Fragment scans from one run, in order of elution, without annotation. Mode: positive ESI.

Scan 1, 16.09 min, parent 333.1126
204.879 44; 212.920 48; 239.933 39; 258.899 111; 259.874 42; 269.922 70; 275.105 223; 276.114 42; 276.909 144; 277.114 59; 277.953 39; 288.886 43; 290.900 70; 291.066 42; 291.897 43; 294.921 273; 296.894 39; 297.894 55; 299.905 100; 300.898 105; 302.929 48; 307.894 40; 308.906 48; 311.885 40; 312.927 57; 318.886 64; 318.939 59; 333.114 999

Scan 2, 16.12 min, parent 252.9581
133.913 110; 140.914 93; 158.926 134; 167.917 80; 169.929 78; 177.901 65; 180.926 68; 182.938 55; 185.924 56; 191.048 53; 193.894 88; 198.931 362; 199.934 88; 200.936 53; 203.935 80; 212.917 74; 213.923 54; 216.941 409; 217.939 108; 221.923 133; 230.930 217; 232.935 64; 233.896 55; 234.952 999; 235.950 165; 236.950 167; 239.931 70; 252.960 158

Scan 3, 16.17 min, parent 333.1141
147.004 10; 171.082 10; 217.104 26; 231.058 10; 241.232 13; 245.883 10; 253.859 12; 254.877 10; 254.912 10; 260.913 12; 269.916 10; 275.111 334; 276.112 61; 276.908 63; 280.928 10; 281.880 14; 286.911 13; 287.108 28; 290.897 34; 294.919 69; 295.911 11; 299.915 11; 306.860 11; 308.908 12; 312.926 28; 314.132 20; 328.360 10; 333.117 999

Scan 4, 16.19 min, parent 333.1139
203.058 11; 217.105 29; 219.060 8; 231.050 11; 246.876 14; 249.905 13; 258.897 12; 261.895 8; 264.897 8; 269.917 13; 270.879 12; 270.921 11; 275.110 234; 276.114 38; 276.905 22; 287.112 14; 288.229 8; 290.901 15; 293.223 8; 294.923 50; 298.905 8; 299.909 22; 307.891 11; 308.904 9; 312.930 28; 317.945 8; 324.391 9; 333.116 999

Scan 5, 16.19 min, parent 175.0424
95.028 85; 106.970 103; 106.994 69; 115.970 72; 120.954 126; 124.974 73; 127.941 147; 133.028 76; 133.982 201; 138.953 143; 142.984 80; 146.040 458; 148.033 82; 151.823 89; 152.957 68; 153.976 89; 154.955 108; 155.046 200; 156.962 119; 157.966 78; 158.016 73; 162.979 76; 163.957 85; 163.974 81; 164.026 89; 165.973 66; 172.964 108; 175.046 999

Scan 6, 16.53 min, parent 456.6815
212.084 66; 234.063 66; 268.135 76; 276.112 149; 277.103 72; 281.852 67; 291.931 68; 299.112 130; 305.117 96; 314.123 85; 325.815 97; 327.876 66; 338.193 67; 343.320 64; 349.856 74; 357.356 75; 369.881 69; 370.382 66; 384.472 76; 387.950 66; 390.849 74; 391.852 73; 412.836 80; 414.854 112; 417.161 66; 434.796 70; 438.114 88; 456.682 999

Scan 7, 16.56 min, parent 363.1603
136.075 12; 151.089 10; 217.976 8; 268.027 8; 282.861 11; 287.855 11; 290.896 12; 297.900 8; 299.914 9; 300.895 10; 301.367 12; 305.159 291; 305.861 17; 306.160 34; 307.164 9; 310.958 8; 316.207 8; 316.388 8; 318.905 10; 319.131 9; 320.370 8; 321.950 8; 323.866 10; 324.069 12; 327.878 11; 337.907 8; 353.196 8; 363.163 999

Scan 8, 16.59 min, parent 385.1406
226.147 68; 235.861 67; 238.895 75; 269.920 82; 272.892 87; 282.878 207; 290.893 109; 296.940 79; 299.899 273; 300.889 137; 316.749 74; 317.146 75; 319.913 75; 321.754 77; 328.886 82; 329.926 71; 336.195 77; 338.891 106; 345.154 72; 345.367 84; 346.899 81; 348.188 74; 351.217 88; 361.827 67; 362.402 81; 364.913 239; 382.919 68; 385.144 999

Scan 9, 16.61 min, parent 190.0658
100.994 84; 103.954 88; 104.031 85; 113.035 92; 117.031 88; 121.960 55; 128.042 94; 134.941 56; 139.050 208; 148.060 84; 152.065 71; 154.958 89; 156.971 154; 161.062 461; 162.971 84; 163.972 84; 165.949 87; 168.056 337; 168.926 65; 168.959 154; 170.887 91; 176.975 88; 177.012 91; 190.068 999

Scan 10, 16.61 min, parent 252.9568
125.989 74; 136.947 129; 158.928 99; 172.970 76; 176.946 76; 180.924 144; 183.914 99; 188.905 115; 191.942 77; 192.943 74; 195.911 95; 198.927 510; 201.920 149; 213.919 171; 214.918 77; 216.939 463; 221.923 77; 230.930 244; 232.929 129; 234.953 999; 235.956 138; 236.953 371; 238.992 77; 239.931 84; 241.949 86; 243.910 74; 248.940 106; 249.940 74

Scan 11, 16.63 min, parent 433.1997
169.096 21; 298.146 27; 301.903 23; 306.163 22; 308.852 20; 309.799 21; 312.819 20; 315.847 32; 322.879 22; 341.113 21; 353.412 21; 356.855 20; 359.908 24; 367.918 20; 368.877 31; 370.983 20; 371.833 21; 376.703 20; 378.830 25; 393.869 35; 396.846 27; 414.298 21; 414.846 24; 414.978 23; 415.865 26; 425.153 20; 431.522 24; 433.205 999

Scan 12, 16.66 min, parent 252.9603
140.850 70; 145.954 117; 155.911 67; 158.924 155; 174.986 70; 175.937 66; 183.919 80; 189.936 70; 192.951 66; 194.908 115; 198.934 255; 202.976 67; 208.925 67; 212.918 103; 213.924 86; 216.939 344; 217.935 80; 221.922 83; 230.926 183; 232.930 207; 233.932 65; 234.951 999; 235.952 103; 236.945 105; 238.919 72; 239.937 233; 249.035 66; 252.960 232

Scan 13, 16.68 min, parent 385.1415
151.033 151; 165.049 116; 221.116 55; 232.934 59; 240.858 55; 264.870 79; 269.921 84; 270.914 57; 277.884 58; 282.887 66; 288.890 90; 291.898 62; 299.903 77; 300.894 133; 317.149 65; 318.903 93; 319.859 58; 320.875 88; 323.868 58; 328.879 71; 329.885 80; 330.885 82; 336.910 58; 346.904 81; 354.093 62; 364.912 93; 382.916 67; 385.143 999

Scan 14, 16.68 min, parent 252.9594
104.027 67; 127.935 66; 158.928 87; 163.963 111; 169.924 73; 180.910 78; 193.136 65; 194.903 76; 195.912 58; 198.928 417; 199.930 122; 200.933 102; 203.914 159; 204.931 118; 208.917 58; 212.931 72; 216.938 374; 217.942 96; 219.933 70; 221.926 95; 225.095 66; 230.928 152; 231.932 57; 232.931 111; 234.951 999; 235.992 66; 236.943 151; 252.956 288

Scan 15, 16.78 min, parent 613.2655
101.071 43; 129.101 36; 199.196 28; 237.120 41; 254.182 26; 298.163 30; 325.192 28; 336.167 40; 368.200 28; 382.852 31; 418.701 31; 437.234 999; 438.241 206; 464.835 26; 481.310 30; 485.305 28; 494.242 26; 508.289 30; 533.122 29; 547.224 29; 548.588 27; 549.291 31; 550.616 29; 555.848 28; 567.638 27; 574.770 30; 592.744 28; 613.268 217

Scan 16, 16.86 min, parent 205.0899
104.033 36; 117.040 32; 126.045 32; 127.953 38; 137.961 32; 138.962 46; 139.048 59; 145.020 94; 152.949 35; 156.952 33; 163.031 33; 163.961 35; 164.926 53; 166.964 58; 172.967 35; 174.923 29; 183.079 103; 183.938 51; 184.968 42; 185.974 45; 189.046 48; 191.936 53; 192.959 28; 193.944 26; 200.948 26; 201.971 30; 202.020 32; 205.092 999

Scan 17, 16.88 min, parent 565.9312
56.935 93; 201.116 100; 215.139 116; 226.126 93; 240.134 172; 244.121 112; 244.180 112; 262.142 97; 324.146 101; 327.164 137; 331.234 137; 344.142 92; 402.187 84; 407.375 88; 408.238 84; 410.829 92; 413.770 87; 446.869 95; 447.162 109; 485.782 89; 487.462 93; 499.151 88; 506.791 88; 514.692 85; 519.787 87; 551.936 88; 557.814 89; 565.938 999

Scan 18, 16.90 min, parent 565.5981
110.072 117; 111.094 103; 113.073 109; 120.080 134; 129.103 833; 130.067 125; 130.104 127; 147.107 210; 185.091 129; 197.129 126; 213.086 269; 213.130 100; 215.142 115; 226.119 138; 227.064 139; 240.133 148; 244.134 285; 262.139 250; 305.156 121; 316.133 100; 318.109 103; 340.155 102; 369.201 106; 409.208 162; 502.239 99; 519.282 101; 537.305 150; 565.600 999

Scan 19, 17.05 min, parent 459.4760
110.072 252; 111.074 173; 120.082 226; 136.077 221; 147.116 131; 207.127 125; 212.127 144; 235.118 208; 237.126 502; 238.125 134; 254.162 144; 263.104 134; 265.119 199; 266.136 173; 283.144 200; 302.162 138; 311.140 169; 320.333 131; 369.160 156; 382.013 132; 393.452 144; 400.162 144; 409.316 154; 417.733 131; 434.216 140; 454.728 219; 455.229 178; 459.474 999

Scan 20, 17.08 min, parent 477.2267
132.121 80; 142.085 68; 147.108 68; 182.085 77; 201.120 71; 257.151 68; 272.915 75; 331.014 67; 342.219 71; 350.865 68; 364.851 68; 382.036 68; 389.219 75; 389.865 69; 393.794 74; 400.176 77; 412.673 75; 415.185 68; 417.168 88; 422.828 71; 426.207 77; 442.862 80; 448.171 104; 461.165 78; 464.930 68; 466.667 78; 470.161 76; 477.229 999

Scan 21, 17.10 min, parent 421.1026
186.995 100; 191.036 74; 215.109 82; 235.062 103; 253.109 73; 275.048 139; 282.069 76; 297.090 192; 302.885 77; 320.895 77; 323.100 80; 329.895 76; 334.815 83; 338.017 78; 343.198 86; 345.859 82; 351.889 91; 354.763 94; 354.996 81; 355.878 76; 358.853 77; 359.882 126; 383.420 78; 389.894 74; 392.424 88; 398.198 86; 404.167 74; 421.103 999

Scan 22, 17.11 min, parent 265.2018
116.064 114; 120.080 84; 134.946 80; 171.119 108; 185.913 64; 192.135 66; 193.947 78; 197.133 85; 198.153 236; 198.928 71; 200.943 74; 205.173 113; 206.169 228; 207.160 225; 208.167 66; 210.907 74; 214.170 146; 221.926 99; 230.933 98; 233.932 65; 234.954 98; 235.176 565; 236.173 88; 239.940 126; 244.181 473; 256.189 105; 262.946 90; 265.204 999

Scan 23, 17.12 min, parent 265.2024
107.088 31; 110.096 29; 112.108 46; 120.079 39; 129.112 24; 144.104 24; 157.103 28; 180.948 37; 198.157 75; 198.953 33; 199.926 27; 205.167 43; 206.171 97; 207.162 200; 212.911 34; 214.171 91; 222.027 24; 226.932 25; 234.956 27; 235.175 276; 236.172 24; 239.944 39; 244.182 220; 244.935 38; 253.197 52; 254.207 27; 263.133 26; 265.204 999

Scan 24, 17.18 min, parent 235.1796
157.934 29; 158.931 39; 168.926 22; 175.078 31; 179.974 25; 180.925 34; 183.936 27; 190.033 25; 191.941 40; 194.910 35; 195.935 35; 197.041 28; 198.930 92; 199.098 26; 199.920 40; 200.951 41; 208.922 23; 209.942 25; 212.051 43; 212.920 34; 213.921 28; 214.916 37; 216.942 128; 217.084 29; 217.939 22; 218.945 59; 223.939 22; 235.181 999

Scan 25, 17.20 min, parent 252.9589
107.975 86; 125.998 80; 158.930 110; 164.916 80; 166.054 76; 172.964 78; 176.903 156; 186.924 91; 190.035 82; 191.937 137; 198.929 361; 199.919 83; 200.941 115; 203.905 76; 203.929 126; 208.934 80; 216.941 488; 218.940 133; 230.928 257; 231.932 149; 232.937 145; 234.951 999; 235.951 76; 236.948 119; 240.957 81; 249.933 80; 250.931 91; 252.961 292

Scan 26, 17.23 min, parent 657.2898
129.103 118; 135.004 76; 445.766 75; 449.236 73; 481.261 999; 482.262 258; 483.260 90; 499.310 71; 518.338 73; 540.930 76; 548.771 52; 563.721 73; 588.747 68; 591.979 75; 595.748 54; 626.603 75; 654.869 162; 655.369 135; 657.292 752

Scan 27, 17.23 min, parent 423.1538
163.026 108; 177.043 73; 207.056 92; 216.271 69; 233.071 280; 243.863 72; 251.079 81; 277.099 96; 291.121 97; 292.253 69; 293.066 71; 299.900 78; 305.138 72; 320.875 108; 321.125 82; 321.800 69; 329.891 74; 330.894 72; 332.831 97; 335.882 74; 343.850 73; 348.778 75; 358.164 81; 365.145 133; 378.151 78; 396.073 72; 406.163 72; 423.157 999

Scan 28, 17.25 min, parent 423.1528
145.021 100; 189.043 351; 203.062 176; 207.053 166; 221.074 77; 223.925 64; 233.072 360; 234.074 79; 237.057 65; 247.081 122; 251.080 205; 259.084 62; 265.092 64; 277.099 244; 278.098 67; 291.106 88; 291.163 65; 320.886 80; 321.121 173; 327.863 60; 335.135 70; 349.859 82; 362.884 60; 365.151 217; 374.856 56; 399.027 56; 421.182 55; 423.157 999

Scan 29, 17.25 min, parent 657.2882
209.092 40; 307.194 54; 321.205 55; 424.079 49; 481.263 999; 481.350 45; 482.264 136; 483.251 77; 483.281 52; 484.277 42; 498.697 61; 501.320 54; 509.746 49; 532.534 73; 559.284 47; 560.159 49; 587.667 60; 604.344 48; 619.736 37; 620.715 48; 654.860 72; 655.038 52; 655.341 55; 657.293 811

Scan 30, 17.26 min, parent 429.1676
116.072 56; 129.102 73; 175.029 57; 237.056 81; 239.086 74; 243.114 67; 253.909 54; 313.072 55; 320.094 67; 320.888 77; 327.132 80; 328.140 101; 328.380 64; 330.391 85; 349.075 57; 354.882 58; 360.886 74; 361.184 55; 361.751 56; 366.851 55; 368.758 56; 368.873 127; 389.178 129; 397.834 87; 398.181 55; 407.981 58; 414.854 71; 429.173 999

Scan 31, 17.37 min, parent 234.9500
101.933 75; 114.060 69; 134.944 122; 153.917 76; 159.083 72; 160.050 79; 161.962 74; 168.924 179; 169.939 121; 173.933 74; 175.940 80; 177.911 69; 180.920 104; 182.935 123; 183.911 87; 184.948 75; 185.905 78; 191.059 78; 191.944 121; 193.950 105; 198.930 360; 200.942 84; 213.919 85; 214.919 135; 216.941 354; 224.925 76; 230.930 113; 234.951 999

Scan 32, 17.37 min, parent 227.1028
120.952 110; 138.962 97; 146.022 69; 148.951 83; 156.970 216; 161.063 57; 162.995 52; 165.931 69; 166.958 176; 178.930 56; 180.950 70; 184.969 422; 186.967 104; 187.026 52; 189.043 95; 191.943 193; 192.942 86; 193.955 64; 200.948 133; 201.946 62; 202.970 100; 205.089 117; 207.051 57; 207.986 98; 209.976 92; 210.986 87; 212.939 110; 227.104 999

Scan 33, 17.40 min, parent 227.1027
117.044 26; 118.998 29; 126.046 39; 127.971 26; 138.962 72; 139.051 66; 139.967 38; 145.019 51; 148.948 32; 156.975 65; 161.064 63; 166.958 73; 171.032 32; 173.930 45; 174.980 60; 183.084 28; 184.969 227; 185.973 44; 189.043 89; 191.944 81; 205.092 35; 207.056 39; 207.987 53; 208.988 27; 209.945 39; 210.989 41; 214.957 26; 227.103 999

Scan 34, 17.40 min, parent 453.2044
230.164 50; 273.844 55; 292.811 52; 300.854 55; 325.125 56; 329.879 88; 329.918 51; 330.330 50; 350.865 109; 358.807 58; 358.871 50; 361.864 54; 366.879 68; 377.185 51; 378.805 67; 378.835 69; 396.859 89; 400.143 52; 400.361 54; 406.816 63; 408.173 60; 412.849 67; 413.828 51; 416.852 110; 421.168 54; 426.843 51; 432.861 58; 453.209 999

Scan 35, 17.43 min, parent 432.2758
261.923 475; 278.915 459; 290.891 556; 308.912 500; 309.194 483; 338.181 500; 347.305 524; 357.832 500; 365.348 532; 367.944 532; 368.858 540; 374.352 491; 375.888 508; 377.188 500; 377.822 508; 380.854 483; 386.890 580; 400.847 540; 401.014 508; 408.836 483; 414.042 516; 414.175 467; 414.851 628; 415.248 999; 416.255 516; 416.847 637; 427.265 491; 428.754 540

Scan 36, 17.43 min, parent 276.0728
146.910 59; 162.933 84; 180.949 127; 186.918 79; 194.906 76; 195.913 64; 198.929 410; 203.938 76; 204.937 60; 212.914 122; 213.919 126; 214.917 124; 216.942 551; 231.930 67; 232.930 133; 233.904 63; 234.950 999; 235.951 124; 236.948 108; 239.956 79; 250.941 85; 252.926 67; 252.959 177; 254.960 59; 257.966 285; 258.926 84; 259.968 102; 276.076 413

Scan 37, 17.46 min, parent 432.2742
214.080 536; 227.101 926; 272.160 536; 282.172 590; 308.912 572; 311.818 572; 312.358 554; 320.884 554; 330.865 563; 334.884 527; 338.221 627; 343.673 581; 351.106 636; 356.874 572; 358.344 554; 365.848 881; 368.860 718; 380.862 563; 390.887 636; 395.828 681; 397.170 663; 410.144 545; 411.155 599; 414.856 654; 415.257 999; 416.252 645; 421.463 536; 429.163 608

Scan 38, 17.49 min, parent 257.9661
79.967 85; 106.968 78; 124.973 89; 153.920 80; 158.926 143; 172.907 79; 188.898 85; 191.940 80; 192.058 92; 194.906 103; 198.928 451; 201.914 121; 202.931 76; 212.919 117; 214.918 154; 216.940 452; 219.063 91; 219.931 76; 229.899 84; 230.933 116; 232.922 80; 234.949 999; 235.950 84; 236.951 172; 237.942 121; 248.940 164; 249.923 80; 252.962 273

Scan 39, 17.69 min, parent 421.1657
81.917 74; 145.020 54; 288.885 61; 292.912 64; 294.279 60; 296.856 56; 298.963 57; 300.926 54; 305.159 226; 306.153 61; 328.155 65; 330.404 73; 330.880 73; 332.856 54; 338.897 94; 350.866 76; 357.878 56; 359.880 97; 360.386 56; 363.163 449; 364.167 174; 364.882 70; 365.166 58; 365.198 59; 394.078 65; 396.862 98; 409.861 55; 421.168 999

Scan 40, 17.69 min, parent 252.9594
118.934 73; 145.948 80; 158.931 130; 163.961 96; 164.926 80; 173.936 57; 176.942 77; 180.926 74; 186.931 69; 191.937 84; 198.930 531; 200.932 89; 209.941 76; 210.982 94; 214.923 66; 216.941 480; 217.936 63; 218.939 61; 221.923 88; 224.930 90; 226.949 57; 230.930 89; 231.935 84; 232.932 69; 234.951 999; 235.948 116; 239.938 157; 248.937 74

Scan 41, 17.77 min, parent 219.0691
113.038 50; 115.009 58; 117.042 71; 125.036 49; 126.046 88; 132.986 50; 133.013 59; 133.034 49; 134.936 65; 139.050 70; 142.925 52; 147.042 50; 155.043 89; 159.028 70; 159.050 90; 161.061 92; 168.055 293; 170.051 53; 181.063 128; 190.068 349; 192.058 55; 193.925 49; 198.961 62; 199.924 50; 200.924 66; 207.058 72; 207.938 50; 219.071 999

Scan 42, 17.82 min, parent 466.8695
153.814 78; 235.053 84; 275.056 90; 284.857 75; 300.881 79; 303.889 80; 334.849 103; 363.104 122; 366.870 77; 367.132 162; 368.871 129; 380.184 73; 380.354 75; 390.805 95; 399.361 74; 399.909 79; 407.122 141; 407.827 73; 409.814 115; 410.839 96; 425.833 83; 426.835 84; 428.851 170; 435.816 79; 436.804 78; 446.870 85; 464.868 111; 465.132 999

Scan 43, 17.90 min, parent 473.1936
265.108 77; 329.330 80; 337.815 77; 354.800 75; 378.828 70; 379.881 110; 380.319 87; 392.327 83; 396.188 79; 396.228 74; 396.907 79; 397.844 80; 416.863 99; 417.513 78; 420.846 75; 428.852 96; 430.882 92; 431.827 82; 435.819 79; 435.931 75; 437.153 78; 440.151 93; 441.294 78; 442.839 70; 448.871 84; 462.356 75; 462.787 72; 473.196 999

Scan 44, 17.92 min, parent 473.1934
134.056 55; 155.081 61; 186.087 57; 229.145 90; 335.168 64; 369.869 73; 371.165 67; 379.846 57; 381.176 61; 381.852 64; 392.178 56; 394.172 65; 395.828 73; 405.342 58; 407.502 58; 412.885 70; 416.838 58; 428.142 59; 428.195 80; 430.886 55; 433.206 78; 435.155 55; 444.835 59; 446.686 62; 448.161 67; 452.305 62; 461.898 55; 473.196 999

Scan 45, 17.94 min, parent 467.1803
145.018 84; 159.030 52; 189.044 64; 190.047 94; 203.062 63; 207.052 121; 233.072 162; 234.073 54; 247.082 93; 251.078 65; 277.094 263; 291.895 53; 321.119 86; 330.890 81; 335.130 54; 360.873 54; 365.151 167; 368.889 69; 370.780 58; 372.827 64; 374.807 53; 397.828 88; 410.848 59; 428.837 97; 429.837 72; 442.176 59; 446.857 76; 467.186 999

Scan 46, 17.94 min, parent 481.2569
191.053 53; 281.341 51; 314.852 45; 316.183 58; 343.809 40; 357.953 67; 359.825 64; 360.372 51; 385.833 53; 398.817 41; 400.490 61; 400.856 59; 403.194 42; 404.334 58; 420.791 56; 426.482 48; 426.832 37; 435.118 49; 441.324 51; 443.884 54; 460.845 37; 460.891 37; 474.226 48; 477.848 50; 478.221 122; 479.250 128; 479.688 50; 481.257 999

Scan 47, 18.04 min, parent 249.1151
100.990 36; 126.043 48; 139.055 48; 145.018 70; 149.042 39; 160.846 32; 161.070 101; 164.925 51; 172.966 33; 176.896 36; 182.937 44; 183.079 56; 185.929 52; 189.046 73; 200.944 53; 205.094 56; 207.052 45; 212.953 38; 216.940 38; 218.093 32; 218.946 32; 222.935 32; 227.111 59; 228.948 32; 233.072 50; 234.090 32; 234.949 38; 249.119 999

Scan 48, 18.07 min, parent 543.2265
189.043 122; 233.070 157; 259.087 195; 277.092 385; 303.114 108; 321.124 150; 352.880 98; 355.220 95; 368.865 145; 398.840 92; 410.842 94; 428.851 206; 446.860 234; 453.201 179; 453.955 101; 454.205 106; 459.769 91; 464.872 222; 477.796 97; 480.476 178; 489.499 111; 496.284 108; 497.226 999; 498.232 302; 498.493 150; 498.989 305; 501.266 131; 507.488 235

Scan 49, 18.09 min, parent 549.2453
78.009 82; 157.065 73; 187.144 82; 284.877 83; 392.249 85; 397.823 99; 418.872 55; 446.304 91; 462.809 94; 469.182 91; 481.260 999; 482.263 246; 482.451 68; 492.461 82; 501.238 63; 501.280 83; 503.248 215; 504.228 138; 506.816 88; 506.873 82; 520.617 95; 526.995 76; 541.522 83

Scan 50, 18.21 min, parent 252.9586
136.942 80; 138.966 118; 158.929 99; 163.966 88; 172.969 73; 174.931 79; 176.904 88; 181.948 77; 185.929 72; 194.914 130; 198.928 416; 200.929 152; 203.924 77; 214.917 111; 216.941 317; 217.937 79; 219.922 85; 225.916 80; 227.962 80; 230.932 282; 232.929 125; 234.952 999; 235.955 148; 236.943 118; 238.126 81; 239.931 175; 250.926 127; 252.962 174

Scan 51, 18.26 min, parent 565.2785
110.075 105; 123.056 65; 129.102 94; 136.079 62; 140.853 61; 159.091 63; 187.137 86; 226.153 94; 284.898 66; 347.662 68; 349.897 65; 350.890 85; 357.134 65; 357.735 62; 412.107 67; 426.670 67; 428.849 162; 435.795 66; 439.743 68; 445.247 63; 460.661 79; 465.148 138; 471.455 62; 474.443 71; 509.932 62; 526.267 103; 534.803 63; 565.282 999

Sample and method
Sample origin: Homo sapiens
Acquired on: maXis
Study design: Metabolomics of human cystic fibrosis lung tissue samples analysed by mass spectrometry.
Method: maXis instrument
Clinical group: cystic fibrosis
Material: lung tissue
Title: CysticFibrosis LungTissue
